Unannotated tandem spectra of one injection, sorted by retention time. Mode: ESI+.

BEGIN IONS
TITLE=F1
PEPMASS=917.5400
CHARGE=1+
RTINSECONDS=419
579.223 100
639.243 92
580.225 61
621.231 44
640.249 39
561.214 34
638.247 23
622.249 21
593.251 18
533.227 16
END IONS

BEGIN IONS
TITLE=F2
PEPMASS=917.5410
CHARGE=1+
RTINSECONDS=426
579.224 100
639.244 66
580.227 43
640.247 28
561.212 23
621.231 18
638.239 14
562.225 11
533.228 9
478.208 8
END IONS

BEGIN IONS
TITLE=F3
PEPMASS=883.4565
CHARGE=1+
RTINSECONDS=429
547.234 100
883.459 94
607.254 70
605.236 61
606.242 38
329.028 25
270.986 19
323.201 12
579.269 10
519.245 8
END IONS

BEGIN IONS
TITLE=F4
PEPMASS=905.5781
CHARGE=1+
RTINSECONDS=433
627.281 100
567.260 86
553.220 77
905.576 54
626.273 40
628.288 39
568.264 34
433.297 18
554.236 11
595.265 11
END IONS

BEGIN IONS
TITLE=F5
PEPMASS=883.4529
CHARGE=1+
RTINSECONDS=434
547.234 100
605.235 87
607.252 77
883.459 67
329.028 41
606.242 38
270.986 25
323.201 14
579.268 10
519.249 7
END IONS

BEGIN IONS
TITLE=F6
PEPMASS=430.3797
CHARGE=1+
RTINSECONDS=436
165.091 100
430.380 76
164.083 37
166.097 15
205.122 12
90.977 9
226.951 6
158.964 6
206.126 5
163.114 5
END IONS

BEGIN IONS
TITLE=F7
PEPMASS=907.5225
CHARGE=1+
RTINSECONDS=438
569.203 100
629.221 81
570.206 58
628.216 54
553.221 45
630.221 43
495.167 33
496.170 31
597.198 25
541.209 19
END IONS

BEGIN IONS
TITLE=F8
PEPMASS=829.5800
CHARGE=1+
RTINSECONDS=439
829.580 100
433.299 40
521.309 34
434.298 30
184.076 26
549.349 23
147.122 20
229.005 20
81.071 18
151.078 17
END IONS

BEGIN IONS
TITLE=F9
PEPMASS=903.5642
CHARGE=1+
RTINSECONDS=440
625.264 100
565.243 80
624.257 55
575.267 52
903.563 46
581.238 40
626.266 38
566.248 35
661.301 34
473.236 29
END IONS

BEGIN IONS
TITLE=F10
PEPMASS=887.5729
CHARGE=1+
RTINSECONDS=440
591.259 100
609.268 60
531.237 51
548.237 50
608.260 40
592.264 35
549.244 26
607.249 22
547.235 21
610.273 20
END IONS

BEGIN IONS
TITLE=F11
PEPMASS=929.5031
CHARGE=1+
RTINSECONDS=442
575.188 100
574.182 64
651.205 53
576.191 47
652.208 29
591.184 23
577.187 13
619.181 12
592.187 11
653.206 10
END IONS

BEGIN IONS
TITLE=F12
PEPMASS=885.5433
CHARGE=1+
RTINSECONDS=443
547.234 100
607.254 93
548.236 40
608.258 29
606.242 24
605.236 18
591.261 17
579.259 13
609.267 12
329.028 11
END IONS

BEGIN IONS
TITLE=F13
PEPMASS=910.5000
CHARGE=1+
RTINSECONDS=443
313.273 100
571.204 81
631.224 46
572.207 38
551.503 34
570.204 31
630.219 26
632.228 21
314.278 20
543.211 16
END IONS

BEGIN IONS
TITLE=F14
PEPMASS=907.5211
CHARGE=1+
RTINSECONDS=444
569.203 100
629.221 86
628.216 59
570.205 56
630.221 48
495.166 28
496.169 26
597.198 23
553.221 20
541.209 19
END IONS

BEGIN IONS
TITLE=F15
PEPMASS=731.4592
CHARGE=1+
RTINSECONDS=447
134.982 100
619.469 70
620.472 41
621.484 39
731.458 27
95.087 20
81.071 17
601.529 11
107.087 11
121.102 6
END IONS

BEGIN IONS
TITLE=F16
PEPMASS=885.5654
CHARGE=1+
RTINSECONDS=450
607.254 100
547.233 78
593.274 45
533.255 44
608.259 41
548.237 32
606.247 17
594.280 17
867.546 17
534.260 15
END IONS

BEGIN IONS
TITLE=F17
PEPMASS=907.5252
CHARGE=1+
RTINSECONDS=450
553.220 100
629.223 66
569.202 53
539.240 51
628.216 48
554.224 42
630.224 34
570.206 28
907.535 21
495.164 20
END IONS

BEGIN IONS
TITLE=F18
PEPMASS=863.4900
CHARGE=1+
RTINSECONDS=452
637.480 100
638.482 46
863.490 16
794.603 14
375.258 12
377.273 10
636.481 8
729.456 8
376.259 7
583.256 6
END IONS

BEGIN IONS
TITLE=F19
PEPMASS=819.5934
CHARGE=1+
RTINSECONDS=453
819.600 100
753.455 32
801.594 30
158.119 21
802.601 14
585.393 8
172.099 8
318.726 7
272.896 7
751.432 7
END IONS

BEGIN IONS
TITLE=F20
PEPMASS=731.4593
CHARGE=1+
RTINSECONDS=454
134.984 100
619.469 65
620.474 46
621.483 34
731.458 32
81.071 18
95.086 17
597.486 12
109.103 9
93.071 9
END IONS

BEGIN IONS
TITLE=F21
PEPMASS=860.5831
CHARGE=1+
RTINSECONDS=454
792.595 100
793.599 62
635.464 17
794.600 12
636.480 5
375.258 5
482.318 2
95.087 2
814.593 2
81.071 1
END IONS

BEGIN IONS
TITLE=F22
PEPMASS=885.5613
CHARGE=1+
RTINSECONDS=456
607.254 100
547.234 77
608.258 47
548.237 32
606.246 15
519.239 12
579.261 10
605.237 5
475.220 5
609.258 5
END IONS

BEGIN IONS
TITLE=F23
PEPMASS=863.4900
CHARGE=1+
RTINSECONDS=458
637.479 100
638.484 40
863.488 25
375.257 12
636.481 11
729.460 10
377.272 9
639.502 9
794.619 9
583.265 5
END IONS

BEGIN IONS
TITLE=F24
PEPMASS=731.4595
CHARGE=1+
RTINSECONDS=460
134.982 100
619.469 71
621.483 35
620.472 33
731.457 33
95.086 16
81.071 15
597.487 11
93.071 8
109.103 7
END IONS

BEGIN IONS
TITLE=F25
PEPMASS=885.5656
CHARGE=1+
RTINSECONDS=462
607.254 100
547.234 71
608.257 38
548.237 27
606.245 15
605.236 11
519.239 9
579.262 9
549.250 6
329.033 5
END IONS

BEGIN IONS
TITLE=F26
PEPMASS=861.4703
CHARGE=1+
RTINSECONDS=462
861.476 100
637.480 49
793.599 38
583.251 37
635.467 35
605.237 33
329.028 33
792.595 29
636.467 17
794.602 17
END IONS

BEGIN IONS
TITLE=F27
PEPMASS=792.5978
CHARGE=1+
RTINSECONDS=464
792.596 100
198.974 9
184.074 4
146.982 4
482.309 3
195.003 3
86.097 2
376.322 1
199.980 1
END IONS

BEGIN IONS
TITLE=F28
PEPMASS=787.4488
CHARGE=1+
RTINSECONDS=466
198.974 100
184.073 73
787.449 26
86.097 11
185.077 7
216.984 7
125.000 6
176.992 5
137.060 4
323.195 3
END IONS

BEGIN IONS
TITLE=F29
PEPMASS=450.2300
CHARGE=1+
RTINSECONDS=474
155.070 100
433.207 76
434.210 30
90.977 23
217.110 22
173.081 20
156.076 13
389.185 5
336.806 4
129.056 4
END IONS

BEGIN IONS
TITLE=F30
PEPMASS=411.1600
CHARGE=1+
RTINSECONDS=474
411.162 100
342.802 3
307.004 3
237.003 2
161.936 2
END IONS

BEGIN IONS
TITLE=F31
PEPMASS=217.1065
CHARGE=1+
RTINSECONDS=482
217.106 100
155.072 99
158.081 58
173.081 54
87.045 45
111.046 38
172.954 31
194.946 29
83.051 19
129.056 18
END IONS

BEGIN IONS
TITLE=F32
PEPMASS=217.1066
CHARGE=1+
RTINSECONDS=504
194.944 100
217.110 78
155.073 71
173.081 42
111.046 38
158.084 25
212.958 14
87.046 13
129.057 13
101.061 11
END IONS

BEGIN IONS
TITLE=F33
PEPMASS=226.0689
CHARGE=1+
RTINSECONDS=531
158.081 100
90.977 32
163.940 21
181.953 17
203.942 12
86.062 12
159.086 9
128.952 8
184.971 5
155.977 4
END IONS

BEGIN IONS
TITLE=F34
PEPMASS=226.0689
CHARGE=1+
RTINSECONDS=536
158.081 100
90.977 24
163.940 14
203.941 9
159.087 9
181.953 8
184.972 8
208.063 4
146.963 3
226.072 3
END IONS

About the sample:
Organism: Zea mays
Instrument: Q-Exactive
Run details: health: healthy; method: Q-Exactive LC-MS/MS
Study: 3D-Maize I
